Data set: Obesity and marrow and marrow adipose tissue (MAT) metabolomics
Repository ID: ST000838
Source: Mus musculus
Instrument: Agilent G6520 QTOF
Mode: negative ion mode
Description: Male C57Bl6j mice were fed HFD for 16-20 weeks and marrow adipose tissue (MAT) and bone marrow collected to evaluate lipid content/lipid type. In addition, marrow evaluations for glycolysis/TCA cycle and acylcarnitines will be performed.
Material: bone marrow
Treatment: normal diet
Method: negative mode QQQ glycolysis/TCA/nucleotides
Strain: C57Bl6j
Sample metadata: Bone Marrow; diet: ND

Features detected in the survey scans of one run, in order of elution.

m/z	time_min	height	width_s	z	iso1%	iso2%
823.608	6.27	1.5e3	9	-	-	-
916.626	6.27	1.5e3	7	-	-	-
134.907	6.27	1.4e3	7	-	-	-
1190.901	6.27	1.4e3	7	-	-	-
948.530	6.27	1.3e3	23	-	-	-
1019.018	6.27	1.3e3	17	-	-	-
231.135	6.27	1.3e3	13	-	-	-
988.038	6.27	1.2e3	16	-	-	-
794.634	6.29	4.3e3	32	-	-	-
189.037	6.29	4.3e3	44	-	-	-
1031.464	6.29	2.4e3	19	-	-	-
858.583	6.29	2.1e3	30	-	-	-
513.752	6.29	2.0e3	50	-	-	-
1074.980	6.29	2.0e3	13	-	-	-
187.045	6.29	1.7e3	40	-	-	-
1043.996	6.29	1.7e3	12	-	-	-
1144.382	6.29	1.6e3	17	-	-	-
1160.923	6.29	1.5e3	8	-	-	-
292.848	6.29	1.4e3	28	-	-	-
1013.991	6.29	1.3e3	6	-	-	-
881.664	6.29	1.3e3	8	-	-	-
785.086	6.29	1.1e3	14	-	-	-
471.763	6.31	4.5e3	38	-	-	-
856.584	6.31	3.5e3	32	-	-	-
781.089	6.31	2.6e3	24	-	-	-
753.112	6.31	2.2e3	21	-	-	-
910.548	6.31	1.9e3	33	-	-	-
828.607	6.31	1.7e3	20	-	-	-
243.921	6.31	1.7e3	69	-	-	-
751.115	6.31	1.6e3	21	-	-	-
966.514	6.31	1.5e3	31	-	-	-
571.711	6.31	1.4e3	35	-	-	-
954.530	6.31	1.4e3	30	-	-	-
792.635	6.31	1.4e3	35	-	-	-
958.054	6.31	1.3e3	10	-	-	-
1131.927	6.31	1.3e3	7	-	-	-
201.126	6.31	1.2e3	15	-	-	-
918.544	6.31	1.1e3	16	-	-	-
755.111	6.31	1.1e3	11	-	-	-
914.544	6.32	4.3e3	26	-	-	-
